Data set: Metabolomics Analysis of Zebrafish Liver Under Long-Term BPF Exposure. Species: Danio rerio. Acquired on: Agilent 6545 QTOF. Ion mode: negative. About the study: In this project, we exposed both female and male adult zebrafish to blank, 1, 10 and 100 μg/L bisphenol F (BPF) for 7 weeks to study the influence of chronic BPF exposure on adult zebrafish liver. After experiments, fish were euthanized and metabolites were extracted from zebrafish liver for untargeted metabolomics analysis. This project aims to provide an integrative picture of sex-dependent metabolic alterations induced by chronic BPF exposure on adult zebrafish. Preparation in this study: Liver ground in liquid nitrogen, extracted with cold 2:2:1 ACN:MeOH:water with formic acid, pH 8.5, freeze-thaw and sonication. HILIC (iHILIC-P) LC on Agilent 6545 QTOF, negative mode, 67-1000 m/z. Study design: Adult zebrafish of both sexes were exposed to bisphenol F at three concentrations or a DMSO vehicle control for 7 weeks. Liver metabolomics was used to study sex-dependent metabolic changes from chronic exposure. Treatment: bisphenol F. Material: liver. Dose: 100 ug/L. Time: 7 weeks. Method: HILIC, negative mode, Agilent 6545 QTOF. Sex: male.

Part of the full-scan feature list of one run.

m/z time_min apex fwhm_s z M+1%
495.0 0.33 2.9e2 9 - -
246.0 0.46 3.3e2 22 - -
150.0 0.64 4.0e2 18 - -
258.9 0.71 4.0e2 14 - -
256.2 0.74 3.0e2 7 - -
143.0 0.76 3.0e2 11 - -
485.1 0.77 3.1e2 10 - -
154.9 0.79 3.7e2 10 - -
321.2 0.91 4.0e2 5 - -
577.4 0.94 3.7e2 4 - -
899.6 0.96 4.0e2 4 - -
315.2 0.96 3.8e2 4 - -
354.2 0.96 3.6e2 6 - -
459.3 0.96 3.2e2 5 - -
265.2 0.97 4.0e2 5 - -
343.2 0.97 3.8e2 6 - -
270.2 0.99 3.7e2 5 - -
370.2 0.99 3.5e2 4 - -
344.2 1.01 3.2e2 7 - -
527.3 1.02 4.1e2 7 - -
213.2 1.02 3.1e2 5 - -
239.1 1.04 3.1e2 7 - -
814.5 1.06 3.6e2 6 - -
223.0 1.07 3.9e2 5 - -
896.5 1.07 3.1e2 6 - -
364.2 1.09 3.6e2 4 - -
849.5 1.09 3.1e2 6 - -
260.1 1.14 4.2e2 13 - -
155.1 1.16 4.0e2 9 - -
199.1 1.19 3.7e2 10 - -
381.2 1.19 3.6e2 24 - -
735.5 1.22 3.1e2 4 - -
238.1 1.27 3.4e2 8 - -
147.0 1.32 3.5e2 5 - -
229.1 1.36 3.2e2 8 - -
742.4 1.39 3.9e2 9 - -
499.2 1.42 2.5e2 5 - -
101.0 1.44 3.2e2 12 - -
485.1 1.45 2.9e2 7 - -
272.9 1.50 2.9e2 7 - -
171.1 1.57 2.4e2 5 - -
284.3 1.62 3.9e2 5 - -
238.1 1.67 3.8e2 5 - -
205.9 1.70 3.8e2 10 - -
834.5 1.70 3.7e2 7 - -
842.5 1.70 3.7e2 9 - -
893.6 1.74 3.9e2 9 1 90
171.1 1.74 3.2e2 5 - -
352.3 1.74 2.9e2 6 - -
890.5 1.75 3.2e2 8 - -
326.2 1.75 2.9e2 5 - -
265.1 1.75 2.5e2 12 - -
763.5 1.77 4.1e2 9 1 76
105.9 1.77 2.9e2 6 - -
203.9 1.79 3.8e2 10 - -
241.1 1.80 2.9e2 5 - -
966.0 1.82 4.0e2 109 - -
123.9 1.85 3.7e2 16 - -
661.3 1.87 3.9e2 4 - -
81.0 1.87 3.7e2 10 - -
203.0 1.92 3.3e2 5 - -
486.1 1.95 3.8e2 9 - -
201.5 1.95 2.4e2 6 - -
105.0 1.97 3.6e2 5 - -
171.1 1.97 3.4e2 7 - -
101.0 2.03 4.2e2 56 - -
143.0 2.03 3.4e2 21 - -
272.9 2.05 3.9e2 18 - -
672.3 2.07 3.3e2 6 - -
85.0 2.08 3.7e2 21 - -
539.3 2.10 2.8e2 6 - -
323.1 2.12 3.0e2 5 - -
154.9 2.18 3.8e2 14 - -
123.9 2.20 3.2e2 14 - -
89.0 2.20 3.0e2 14 - -
256.2 2.20 2.9e2 16 - -
100.0 2.22 4.0e2 8 - -
560.9 2.25 3.2e2 57 - -
263.0 2.27 3.0e2 5 - -
339.2 2.28 2.7e2 6 - -
187.1 2.32 3.6e2 7 - -
256.2 2.32 3.2e2 34 - -
189.0 2.33 3.6e2 6 - -
441.1 2.38 3.1e2 6 - -
531.1 2.38 2.5e2 12 - -
126.9 2.42 2.5e2 5 - -
171.1 2.58 3.1e2 39 - -
123.9 2.62 3.1e2 14 - -
149.0 2.65 3.6e2 8 - -
272.9 2.65 3.3e2 36 - -
395.0 2.73 2.9e2 10 - -
297.2 2.83 3.8e2 41 - -
312.1 2.83 3.7e2 9 - -
129.1 2.85 2.3e2 9 - -
336.9 2.86 3.7e2 27 - -
85.0 2.86 3.5e2 26 - -
258.9 2.88 3.5e2 35 - -
550.1 3.03 3.4e2 20 - -
256.2 3.06 3.2e2 20 - -
305.0 3.08 3.4e2 9 - -
397.1 3.08 3.1e2 15 - -
284.3 3.13 3.4e2 81 - -
567.1 3.15 4.1e2 18 - -
204.0 3.15 3.1e2 15 - -
462.2 3.15 3.0e2 7 - -
272.9 3.25 3.6e2 25 - -
150.0 3.26 2.6e2 6 - -
396.1 3.30 3.3e2 7 - -
85.0 3.31 3.1e2 6 - -
171.1 3.31 3.1e2 9 - -
966.0 3.44 2.7e2 6 - -
336.9 3.53 3.4e2 41 - -
258.9 3.56 3.1e2 23 - -
403.9 3.58 2.9e2 21 - -
85.0 3.68 3.2e2 21 - -
272.9 3.69 3.1e2 17 - -
154.9 3.69 3.1e2 7 - -
560.9 3.74 3.7e2 68 - -
87.0 3.78 3.5e2 19 - -
194.0 3.83 3.6e2 10 - -
365.0 3.88 3.5e2 6 - -
966.0 3.88 3.3e2 20 - -
157.1 3.89 4.1e2 23 - -
256.1 3.89 3.2e2 11 - -
356.1 3.93 3.9e2 9 - -
105.9 3.93 2.6e2 8 - -
190.0 3.96 3.5e2 13 - -
587.3 4.12 3.2e2 4 - -
123.9 4.16 3.9e2 23 - -
393.1 4.17 3.1e2 7 - -
966.0 4.21 2.9e2 13 - -
97.0 4.21 2.7e2 14 - -
446.1 4.27 3.8e2 7 - -
141.0 4.29 3.3e2 23 - -
256.1 4.31 3.2e2 19 - -
562.1 4.32 4.0e2 5 - -
328.0 4.42 3.7e2 4 - -
376.9 4.42 3.4e2 8 - -
89.0 4.47 3.5e2 31 - -
101.0 4.51 4.2e2 34 - -
182.1 4.51 3.1e2 4 - -
218.0 4.52 3.9e2 5 - -
173.0 4.52 3.7e2 25 - -
87.0 4.56 3.2e2 7 - -
187.5 4.57 3.8e2 6 - -
169.9 4.57 3.6e2 6 - -
302.0 4.59 4.0e2 14 - -
157.1 4.59 3.3e2 10 - -
300.0 4.62 4.2e2 9 - -
332.9 4.62 4.0e2 6 - -
330.9 4.62 3.9e2 8 - -
75.0 4.64 3.1e2 26 - -
167.9 4.64 2.8e2 6 - -
102.1 4.65 3.8e2 10 - -
169.1 4.70 3.5e2 8 - -
187.0 4.72 3.3e2 8 - -
87.0 4.75 2.7e2 10 - -
288.9 4.80 4.2e2 8 - -
232.9 4.82 3.6e2 11 - -
89.0 4.82 3.4e2 8 - -
206.0 4.82 3.0e2 7 - -
111.0 4.84 3.8e2 12 - -
136.9 4.84 3.5e2 6 - -
226.0 4.85 4.2e2 9 - -
195.8 4.85 3.8e2 5 - -
145.0 4.85 3.4e2 5 - -
140.1 4.87 4.2e2 27 - -
157.1 5.00 3.7e2 9 - -
296.1 5.05 3.6e2 4 - -
87.0 5.05 3.4e2 10 - -
92.0 5.05 3.3e2 15 - -
215.1 5.09 4.0e2 24 - -
88.0 5.10 4.1e2 7 - -
229.1 5.10 2.8e2 6 - -
237.1 5.12 3.5e2 31 - -
71.0 5.14 4.0e2 17 - -
311.2 5.14 2.9e2 9 - -
169.1 5.17 3.0e2 15 - -
293.2 5.20 4.0e2 46 - -
212.1 5.22 4.0e2 5 - -
140.1 5.22 3.3e2 6 - -
175.0 5.23 3.3e2 12 - -
560.9 5.25 3.9e2 31 - -
101.1 5.25 3.0e2 9 - -
157.1 5.32 3.5e2 12 - -
185.0 5.37 3.6e2 5 - -
105.9 5.42 2.7e2 11 - -
85.0 5.45 2.9e2 22 - -
402.0 5.45 2.5e2 8 - -
185.0 5.47 3.6e2 8 - -
113.0 5.48 3.9e2 27 - -
385.0 5.48 3.5e2 9 - -
413.1 5.48 3.0e2 6 - -
87.0 5.50 4.1e2 21 - -
214.1 5.55 3.5e2 7 - -
487.1 5.58 2.8e2 4 - -
206.0 5.63 4.0e2 6 - -
353.1 5.65 3.2e2 12 - -
95.0 5.65 3.0e2 14 - -
376.1 5.65 2.8e2 4 - -
140.1 5.65 2.7e2 15 - -
88.0 5.67 3.8e2 6 - -
417.2 5.67 3.6e2 11 - -
282.0 5.67 3.4e2 8 - -
123.9 5.67 3.2e2 28 - -
130.0 5.67 3.0e2 15 - -
169.1 5.68 3.7e2 16 - -
107.0 5.70 3.5e2 17 - -
560.9 5.70 3.5e2 59 - -
293.2 5.70 3.3e2 26 - -
164.0 5.72 3.5e2 5 - -
173.0 5.72 2.9e2 9 - -
135.0 5.72 2.8e2 7 - -
237.1 5.75 3.3e2 15 - -
473.2 5.75 3.1e2 10 - -
157.1 5.75 2.6e2 9 - -
201.0 5.77 4.1e2 21 - -
87.0 5.78 3.5e2 9 - -
189.0 5.82 3.3e2 15 - -
199.0 5.86 3.5e2 5 - -
97.0 5.88 3.8e2 34 - -
548.2 5.88 2.6e2 4 - -
347.1 5.96 3.7e2 8 - -
145.0 5.98 3.6e2 8 - -
320.1 6.00 4.1e2 5 - -
999.1 6.15 3.6e2 13 - -
121.0 6.23 3.0e2 10 - -
157.1 6.25 4.0e2 11 - -
288.1 6.25 3.9e2 6 - -
97.0 6.25 3.5e2 18 - -
271.0 6.26 4.1e2 6 - -
118.1 6.28 3.7e2 5 - -
155.1 6.28 3.4e2 7 - -
309.1 6.31 3.3e2 4 - -
101.1 6.33 3.0e2 12 - -
293.2 6.33 2.8e2 8 - -
115.1 6.35 4.0e2 36 - -
105.9 6.38 3.6e2 55 - -
481.2 6.41 3.7e2 5 - -
97.0 6.53 3.1e2 9 - -
157.1 6.54 3.1e2 16 - -
162.1 6.56 3.0e2 6 - -
143.1 6.58 3.5e2 46 - -
121.0 6.64 2.6e2 10 - -
635.1 6.71 2.9e2 4 - -
81.0 6.76 3.6e2 28 - -
321.1 6.84 3.9e2 5 - -
145.0 6.84 3.6e2 8 - -
281.1 6.84 3.4e2 5 - -
143.1 6.86 3.1e2 66 - -
121.0 6.88 3.0e2 12 - -
307.1 6.93 3.9e2 4 - -
96.0 6.94 3.5e2 13 - -
560.9 6.96 3.4e2 72 - -
228.1 6.99 3.6e2 6 - -
293.2 7.03 3.4e2 8 - -
96.0 7.08 3.6e2 16 - -
557.1 7.09 3.5e2 5 - -
234.1 7.09 2.9e2 8 - -
134.0 7.17 4.0e2 6 - -
647.1 7.17 3.6e2 4 - -
81.0 7.17 3.3e2 16 - -
169.0 7.21 3.7e2 7 - -
270.0 7.22 4.0e2 8 - -
240.0 7.31 3.6e2 8 - -
851.2 7.34 3.3e2 4 - -
157.1 7.34 3.2e2 7 - -
930.2 7.41 4.1e2 5 - -
383.1 7.41 3.8e2 17 - -
613.1 7.42 4.0e2 4 - -
445.0 7.42 3.8e2 6 - -
157.1 7.44 3.7e2 10 - -
549.2 7.44 3.6e2 16 - -
524.0 7.46 3.5e2 6 - -
81.0 7.56 3.5e2 31 - -
254.9 7.62 3.4e2 11 - -
175.0 7.67 3.4e2 13 - -
157.1 7.72 3.0e2 10 - -
445.1 7.76 4.0e2 6 - -
83.0 7.77 2.9e2 7 - -
161.0 7.77 2.5e2 10 - -
77.0 7.92 3.5e2 24 - -
151.0 7.94 3.6e2 6 - -
403.0 7.95 3.7e2 10 - -
263.0 8.02 3.2e2 4 - -
166.1 8.12 2.9e2 14 - -
143.9 8.15 2.6e2 11 - -
742.1 8.22 3.6e2 6 - -
101.1 8.39 3.0e2 11 - -
147.0 8.47 3.0e2 12 - -
143.1 8.50 2.8e2 9 - -
293.2 8.65 3.6e2 28 - -
96.0 8.70 3.9e2 48 - -
143.1 8.80 3.0e2 16 - -
115.1 8.85 2.8e2 21 - -
188.9 8.97 3.5e2 9 - -
143.1 9.08 2.9e2 7 - -
320.8 9.15 4.2e2 7 - -
140.9 9.15 3.2e2 9 - -
282.9 9.16 3.8e2 7 - -
166.9 9.16 3.4e2 7 - -
184.9 9.18 3.6e2 5 - -
123.9 9.18 3.2e2 11 - -
260.9 9.20 4.2e2 11 - -
81.0 9.21 2.8e2 22 - -
143.1 9.28 2.8e2 15 - -
115.1 9.35 3.2e2 13 - -
188.9 9.50 2.9e2 18 - -
166.1 9.53 3.1e2 6 - -
97.0 9.61 3.0e2 25 - -
157.1 9.63 2.8e2 6 - -
293.2 9.88 3.5e2 33 - -
154.9 9.89 3.3e2 31 - -
96.0 10.03 3.7e2 95 - -
97.0 10.03 3.1e2 14 - -
115.1 10.09 2.7e2 11 - -
560.9 10.28 3.3e2 39 - -
123.9 10.31 2.5e2 14 - -
97.0 10.56 3.9e2 18 - -
293.2 10.57 3.2e2 31 - -
115.1 10.77 3.3e2 33 - -
96.0 11.09 3.2e2 28 - -
560.9 11.10 2.7e2 13 - -
283.3 11.12 3.7e2 109 - -
293.2 11.14 3.4e2 42 - -
115.1 11.15 2.7e2 5 - -
123.9 11.30 2.8e2 4 - -
89.0 11.32 3.4e2 36 - -
115.1 11.35 3.4e2 18 - -
560.9 11.40 3.2e2 15 - -
123.9 11.63 2.8e2 7 - -
96.0 11.65 2.9e2 12 - -
116.9 11.73 3.6e2 8 - -
194.9 11.90 2.7e2 14 - -
293.2 12.03 2.8e2 13 - -
107.9 12.10 3.3e2 13 - -
81.0 12.17 2.9e2 10 - -
560.9 12.17 2.4e2 8 - -
234.9 12.25 3.2e2 7 - -
293.2 12.36 2.9e2 11 - -
77.0 12.41 3.6e2 6 - -
234.9 12.55 3.0e2 14 - -
96.0 12.58 3.0e2 39 - -
115.1 12.65 3.3e2 8 - -
250.0 12.68 2.4e2 17 - -
107.9 12.78 2.8e2 8 - -
283.3 12.86 3.8e2 42 - -
133.0 12.94 3.6e2 24 - -
96.0 12.96 2.3e2 6 - -
133.0 13.16 3.4e2 8 - -
133.0 13.38 2.8e2 8 - -
77.0 13.59 2.9e2 19 - -
234.9 13.94 3.0e2 28 - -
283.3 13.99 3.3e2 28 - -
283.3 14.42 3.0e2 10 - -
133.0 14.57 2.9e2 12 - -
283.3 14.92 3.3e2 15 - -
123.9 15.02 3.2e2 16 - -
293.2 15.13 2.8e2 10 - -
123.9 15.42 3.1e2 15 - -
283.3 15.60 2.9e2 27 - -
293.2 15.93 3.9e2 20 - -
95.0 16.16 2.5e2 9 - -
246.0 16.31 3.5e2 39 - -
196.0 16.33 4.1e2 49 - -
129.0 16.50 2.5e2 8 - -
325.0 16.56 3.9e2 50 - -
265.0 16.58 3.0e2 6 - -
95.0 16.66 2.7e2 7 - -
491.0 16.71 3.3e2 42 - -
95.0 16.86 3.1e2 5 - -
495.0 16.90 2.7e2 8 - -
491.0 16.95 2.7e2 10 - -
183.0 17.06 3.4e2 32 - -
325.0 17.10 3.4e2 41 - -
196.0 17.21 3.5e2 34 - -
95.0 17.30 2.8e2 13 - -
957.0 17.48 2.3e2 12 - -
491.0 17.53 3.5e2 42 - -
85.0 17.55 3.6e2 33 - -
246.0 17.66 3.4e2 87 - -
325.0 17.73 2.4e2 5 - -
183.0 17.88 2.7e2 16 - -
129.0 17.91 3.4e2 18 - -
95.0 17.93 3.3e2 22 - -
183.0 18.15 2.6e2 15 - -
957.0 18.20 2.7e2 15 - -
95.0 18.36 3.1e2 11 - -
246.0 18.38 3.5e2 9 - -
325.0 18.38 3.0e2 26 - -
85.0 18.43 3.9e2 60 - -
246.0 18.60 2.8e2 12 - -
495.0 18.61 2.3e2 7 - -
196.0 18.70 3.5e2 65 - -
129.0 18.71 3.1e2 21 - -
265.0 18.71 2.3e2 9 - -
325.0 19.06 3.0e2 16 - -
246.0 19.18 3.0e2 40 - -
495.0 19.20 2.8e2 6 - -
129.0 19.33 2.8e2 7 - -
